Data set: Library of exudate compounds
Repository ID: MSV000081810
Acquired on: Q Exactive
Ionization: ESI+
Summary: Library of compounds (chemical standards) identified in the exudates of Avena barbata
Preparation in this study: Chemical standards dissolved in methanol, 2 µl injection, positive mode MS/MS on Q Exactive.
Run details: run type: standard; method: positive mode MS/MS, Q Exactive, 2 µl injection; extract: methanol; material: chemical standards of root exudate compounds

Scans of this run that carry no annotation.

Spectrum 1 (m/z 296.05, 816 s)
88.0768 17
111.8906 4
128.9548 4
184.0197 100
232.9639 6
240.0823 54
250.9895 40
269.0350 25

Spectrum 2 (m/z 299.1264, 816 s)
130.9390 37
153.0137 11
187.0016 100
234.9618 4
243.0648 18

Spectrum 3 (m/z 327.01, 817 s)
98.9850 100
174.9927 48
251.0009 22

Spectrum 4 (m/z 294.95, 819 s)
59.0087 2
59.0504 2
88.0764 2
99.0333 2
157.0499 5
184.0194 15
240.0813 4
250.9887 12
269.0343 7
294.9526 100

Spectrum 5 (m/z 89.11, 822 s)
70.0662 19
72.0454 24
72.0818 100

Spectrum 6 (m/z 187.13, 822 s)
83.0865 8
88.0224 69
104.9931 89
142.0688 4
181.0293 4
187.1270 100

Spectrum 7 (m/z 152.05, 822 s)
58.0662 11
58.9432 1
59.0502 1
59.0741 17
89.0605 4
121.8463 1
129.9328 1
152.0478 100

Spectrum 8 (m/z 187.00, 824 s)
83.0864 11
88.0224 86
104.9930 100
142.0690 7
163.0188 8
181.0292 7

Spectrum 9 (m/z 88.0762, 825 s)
70.0661 25
72.0454 7
72.0818 23
88.0766 100

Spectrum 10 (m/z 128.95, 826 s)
62.9829 15
70.0409 14
83.0864 9
87.0674 100

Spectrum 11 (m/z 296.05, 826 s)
88.0765 20
184.0196 100
240.0830 42
250.9892 36
269.0360 26

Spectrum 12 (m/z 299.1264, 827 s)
57.0710 4
130.9391 42
153.0140 5
187.0017 100
234.9606 5
243.0646 17

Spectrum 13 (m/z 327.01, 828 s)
98.9850 100
174.9928 51
251.0011 18

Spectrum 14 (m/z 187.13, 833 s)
83.0864 9
88.0225 76
104.9931 81
105.0489 3
142.0694 5
163.0191 4
181.0295 4
187.1271 100

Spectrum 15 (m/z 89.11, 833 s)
70.0662 20
72.0455 24
72.0818 100

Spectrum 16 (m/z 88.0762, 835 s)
70.0661 23
72.0454 8
72.0818 23
88.0766 100

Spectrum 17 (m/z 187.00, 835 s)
83.0865 12
88.0224 91
104.9931 100
142.0693 5
163.0187 7
181.0290 10

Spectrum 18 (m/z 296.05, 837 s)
88.0766 24
184.0199 100
240.0825 63
250.9899 39
269.0363 27

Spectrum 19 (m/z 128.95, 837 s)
62.9829 16
69.0709 5
70.0410 9
86.0975 4
87.0674 100

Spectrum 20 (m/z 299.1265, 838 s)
130.9390 41
153.0140 8
187.0017 100
234.9612 5
243.0648 15

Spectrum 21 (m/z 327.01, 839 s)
98.9849 100
174.9927 53
251.0009 20

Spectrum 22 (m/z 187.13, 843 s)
83.0864 10
88.0224 81
104.9930 76
142.0690 4
163.0186 5
181.0289 4
187.1269 100

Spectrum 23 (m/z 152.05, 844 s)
58.0662 12
59.0502 1
59.0741 17
73.0151 1
89.0605 4
152.0478 100

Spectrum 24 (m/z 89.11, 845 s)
70.0662 22
72.0454 25
72.0818 100

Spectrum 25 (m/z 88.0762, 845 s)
70.0662 25
72.0454 7
72.0818 23
88.0766 100

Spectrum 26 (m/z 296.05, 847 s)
87.0452 5
88.0768 20
184.0199 100
240.0827 57
250.9884 47
269.0361 31
276.7500 4

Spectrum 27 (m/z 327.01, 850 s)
98.9850 100
174.9927 76
251.0008 31
327.0084 5

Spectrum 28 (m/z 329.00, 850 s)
98.9849 100
174.9928 38
176.9898 18
251.0009 6
252.9977 16

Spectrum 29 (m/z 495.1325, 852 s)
333.0800 44
495.1339 100

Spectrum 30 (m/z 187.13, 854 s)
83.0864 10
88.0224 65
104.9930 59
142.0692 3
181.0291 4
187.1270 100

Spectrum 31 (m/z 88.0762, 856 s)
70.0661 25
72.0454 7
72.0818 21
88.0766 100

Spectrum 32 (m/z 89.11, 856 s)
70.0662 19
72.0454 25
72.0818 100

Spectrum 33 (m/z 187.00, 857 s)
83.0863 12
88.0224 92
104.9930 100
105.0485 4
142.0689 7
163.0187 9
181.0291 11

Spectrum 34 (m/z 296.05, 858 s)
88.0766 13
184.0198 100
240.0830 56
250.9895 50
269.0363 29

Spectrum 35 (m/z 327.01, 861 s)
98.9850 100
174.9928 65
251.0010 27
327.0092 4

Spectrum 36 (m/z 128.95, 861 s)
55.0553 9
62.9828 19
69.0709 5
70.0410 13
83.0864 9
87.0674 100

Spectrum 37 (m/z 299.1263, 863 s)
130.9389 44
153.0139 9
187.0017 100
243.0648 16

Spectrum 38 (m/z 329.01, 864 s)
98.9850 100
174.9927 36
176.9896 17
251.0002 8
252.9977 14

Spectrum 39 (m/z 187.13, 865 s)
83.0865 9
88.0224 59
104.9930 100
187.1269 83

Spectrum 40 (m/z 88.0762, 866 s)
70.0661 25
72.0454 7
72.0818 22
88.0765 100

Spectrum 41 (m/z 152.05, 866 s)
58.0662 12
59.0504 1
59.0741 15
59.9251 1
89.0606 5
103.9764 1
144.1481 1
152.0477 100

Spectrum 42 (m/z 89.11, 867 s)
70.0661 19
72.0454 25
72.0818 100

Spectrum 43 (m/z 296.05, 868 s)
59.0503 4
88.0765 16
128.9539 5
184.0196 100
192.2188 4
232.9648 5
240.0819 50
250.9882 40
269.0348 24

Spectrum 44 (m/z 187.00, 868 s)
83.0865 7
88.0224 48
104.9930 100
163.0188 5
181.0293 6

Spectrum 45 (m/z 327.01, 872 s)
98.9849 100
174.9927 60
251.0007 26

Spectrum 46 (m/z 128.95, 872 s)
62.9828 15
69.0710 2
70.0409 5
83.0864 3
87.0674 50
128.9540 100

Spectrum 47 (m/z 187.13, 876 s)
83.0864 5
88.0224 38
104.9930 100
187.1269 51

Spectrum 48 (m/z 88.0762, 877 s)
70.0661 24
72.0454 7
72.0818 21
88.0766 100

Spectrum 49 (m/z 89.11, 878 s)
70.0662 18
72.0454 23
72.0818 100

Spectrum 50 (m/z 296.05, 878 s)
88.0767 7
128.9541 21
184.0196 100
240.0824 48
250.9879 45
269.0353 23

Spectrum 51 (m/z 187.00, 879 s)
83.0863 4
88.0224 31
104.9930 100
163.0184 4
